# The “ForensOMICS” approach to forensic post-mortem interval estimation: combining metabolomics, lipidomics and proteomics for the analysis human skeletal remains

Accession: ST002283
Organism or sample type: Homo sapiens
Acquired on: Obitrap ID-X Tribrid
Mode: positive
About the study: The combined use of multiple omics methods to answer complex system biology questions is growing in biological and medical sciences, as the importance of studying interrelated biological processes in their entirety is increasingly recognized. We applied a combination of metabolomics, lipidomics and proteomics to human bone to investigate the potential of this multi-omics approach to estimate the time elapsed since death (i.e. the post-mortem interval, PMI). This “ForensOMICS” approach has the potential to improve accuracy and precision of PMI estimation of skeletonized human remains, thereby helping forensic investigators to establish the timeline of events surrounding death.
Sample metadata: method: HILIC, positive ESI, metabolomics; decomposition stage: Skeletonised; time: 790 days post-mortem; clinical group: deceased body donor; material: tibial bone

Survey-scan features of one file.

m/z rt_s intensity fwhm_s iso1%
217.1041 537 1.2e5 7 -
941.3188 537 1.2e5 5 -
393.2090 537 9.9e4 9 -
349.1825 537 9.8e4 9 -
305.1561 537 9.2e4 9 -
437.2347 537 8.9e4 9 17
525.2865 537 8.5e4 6 -
481.2608 537 8.2e4 7 19
287.1817 537 7.6e4 4 -
261.1300 537 7.6e4 8 -
205.0689 537 7.2e4 4 -
173.0779 537 5.8e4 5 -
226.1655 537 5.2e4 4 -
435.2320 537 5.1e4 4 -
737.3568 537 4.2e4 6 63
376.1951 537 4.2e4 4 -
309.1524 538 2.4e5 4 15
477.2422 538 1.1e5 4 22
975.3123 538 1.0e5 5 115
839.3370 538 9.2e4 5 154
489.2422 538 9.2e4 4 19
805.3436 538 8.9e4 5 52
324.1633 538 6.9e4 4 -
140.0677 538 5.4e4 5 -
212.0999 538 5.0e4 3 -
489.2059 538 4.7e4 4 -
518.2686 538 4.0e4 2 -
167.0785 539 1.2e5 6 -
907.3247 539 1.0e5 5 136
357.1528 539 5.2e4 4 -
364.1949 539 3.9e4 2 -
350.1791 539 2.4e5 4 17
253.1263 539 1.8e5 3 10
608.8750 541 7.8e4 9 -
328.1966 541 6.2e4 5 -
440.2493 541 8.0e4 4 -
313.1972 541 6.5e4 5 -
281.9035 543 1.5e5 10 -
424.8960 543 4.0e4 9 -
160.0962 543 3.9e4 3 -
272.1595 543 1.2e5 5 -
349.8911 543 1.1e5 8 -
306.8932 543 7.5e4 13 -
463.1902 543 6.5e4 4 -
189.1226 543 6.0e4 5 -
353.8680 543 4.1e4 6 -
141.0652 544 1.1e5 2 -
301.1860 545 1.6e5 3 -
593.9417 545 1.3e5 19 40
314.1335 545 1.3e5 7 17
733.5155 545 8.4e4 13 82
505.3883 545 8.3e4 13 -
299.2180 545 7.9e4 4 -
904.6900 545 6.5e4 3 46
441.2082 545 6.4e4 5 -
665.4171 545 6.1e4 18 95
799.5551 545 5.7e4 3 85
371.2277 545 5.2e4 10 -
333.1522 545 4.9e4 5 -
541.3077 545 4.8e4 4 -
257.1599 545 4.8e4 5 -
860.6639 545 4.6e4 11 62
421.8556 545 4.5e4 7 -
369.2241 545 4.5e4 3 -
602.4405 545 4.2e4 3 -
401.1844 545 4.2e4 5 -
388.2185 545 4.1e4 3 -
819.5086 545 3.9e4 9 -
637.4661 545 2.2e5 16 79
659.4792 545 2.2e5 6 -
726.0200 545 1.4e5 41 25
323.1678 545 1.2e5 3 -
571.9286 545 1.1e5 13 -
429.2444 545 7.6e4 5 -
696.4357 545 6.8e4 3 -
756.0303 545 5.3e4 9 86
116.0699 545 5.1e4 2 -
599.3777 545 4.6e4 11 53
577.7416 545 4.3e4 4 -
857.5962 545 4.1e4 6 -
143.9584 545 4.0e4 11 -
592.4177 545 3.9e4 6 106
556.3065 545 3.9e4 6 -
703.5051 546 2.5e5 13 -
615.4529 546 2.2e5 14 -
476.3052 546 2.1e5 194 -
432.2792 546 2.0e5 196 -
770.0458 546 1.3e5 16 15
645.9655 546 1.2e5 5 -
792.0592 546 1.0e5 9 28
527.9028 546 9.4e4 5 -
451.2266 546 9.3e4 5 22
286.1751 546 8.0e4 5 -
414.2338 546 7.9e4 5 -
690.4924 546 7.0e4 2 -
513.3855 546 6.7e4 9 -
508.3238 546 5.7e4 3 63
643.4040 546 5.5e4 9 85
880.1113 546 5.5e4 2 -
948.7162 546 5.4e4 17 -
772.6119 546 4.9e4 3 -
708.5093 546 4.6e4 3 45
842.0226 546 4.4e4 4 -
399.2343 546 4.3e4 7 -
538.0087 546 4.1e4 6 -
814.5733 546 4.0e4 16 -
816.6381 546 4.0e4 5 -
139.9873 547 4.8e4 11 -
239.1106 548 6.3e4 3 -
288.2019 548 6.0e4 4 -
518.2682 549 6.8e4 3 -
273.1659 549 1.4e5 5 -
370.2079 549 1.2e5 5 -
184.9848 549 8.7e4 11 -
160.0339 549 6.5e4 5 -
398.2389 549 4.2e4 6 -
496.2868 549 4.1e4 2 -
163.1152 549 4.0e4 5 -
358.2072 550 4.1e4 6 -
142.0969 551 5.3e4 4 -
293.1574 551 4.8e4 6 -
426.1975 551 2.1e5 4 17
270.1551 551 2.0e5 5 13
343.1967 551 1.7e5 6 -
392.1898 551 1.5e5 5 23
448.1792 551 1.5e5 6 -
645.4636 551 1.4e5 13 -
380.1899 551 1.3e5 4 18
182.0893 551 1.3e5 5 -
125.9857 551 1.2e5 40 -
271.1754 551 1.1e5 4 -
279.1329 551 8.1e4 4 -
835.5822 551 7.6e4 2 -
143.0810 551 7.1e4 5 -
522.9995 551 6.9e4 3 -
313.1859 551 6.1e4 6 -
492.2532 551 5.7e4 5 -
563.4007 551 4.6e4 3 -
471.2550 551 4.5e4 4 -
712.5053 551 4.4e4 4 -
398.2872 551 4.4e4 5 -
342.2122 551 4.3e4 5 -
533.3394 551 4.3e4 2 -
498.3022 551 3.9e4 6 -
201.2399 552 4.5e4 60 -
369.2127 553 1.5e5 7 -
130.0858 553 8.6e4 6 -
391.1962 553 5.5e4 6 -
504.2529 553 5.2e4 5 -
130.1585 555 2.8e5 3 -
400.2181 555 7.9e4 5 -
335.1683 555 6.8e4 5 -
309.1523 555 4.8e4 4 -
372.2233 555 4.4e4 3 -
422.1639 555 4.2e4 5 -
324.1631 555 1.7e5 3 26
242.1490 555 1.6e5 4 13
418.0759 555 1.2e5 3 -
303.9841 555 7.3e4 6 -
357.0073 555 7.1e4 6 -
336.1631 555 6.9e4 4 -
353.1423 555 6.3e4 3 -
548.3917 555 6.3e4 2 -
461.9410 555 6.1e4 8 -
365.1790 555 5.1e4 8 -
479.1846 555 4.6e4 3 -
307.1729 555 4.6e4 3 -
375.1633 555 4.5e4 3 -
465.2424 555 4.5e4 3 -
394.2055 555 4.0e4 3 -
227.0493 555 3.9e4 5 -
325.9660 556 2.4e5 6 8
440.0576 556 1.3e5 5 19
282.0022 556 1.2e5 6 -
484.0213 556 7.8e4 5 -
289.0196 556 7.6e4 6 -
433.2159 556 7.1e4 4 -
267.0378 556 6.3e4 6 -
285.0102 556 6.0e4 5 -
306.9923 556 5.4e4 5 -
328.9742 556 4.6e4 6 -
393.9537 557 1.5e5 7 -
362.1790 557 2.7e5 3 17
340.1970 557 1.3e5 4 29
130.1585 558 2.8e5 3 -
173.4601 558 1.0e5 3 -
463.2267 558 8.3e4 5 -
421.2163 558 6.6e4 3 -
411.1866 558 6.2e4 5 -
357.2123 558 4.9e4 3 -
268.1259 558 4.7e4 3 -
529.9277 558 4.1e4 9 -
364.1585 558 4.0e4 2 -
196.1050 559 5.3e4 5 -
441.2445 560 4.2e4 5 -
130.1585 561 2.8e5 9 -
245.1486 561 1.4e5 6 13
497.2705 561 1.4e5 6 -
213.1225 561 1.2e5 5 -
731.4564 561 5.1e4 3 -
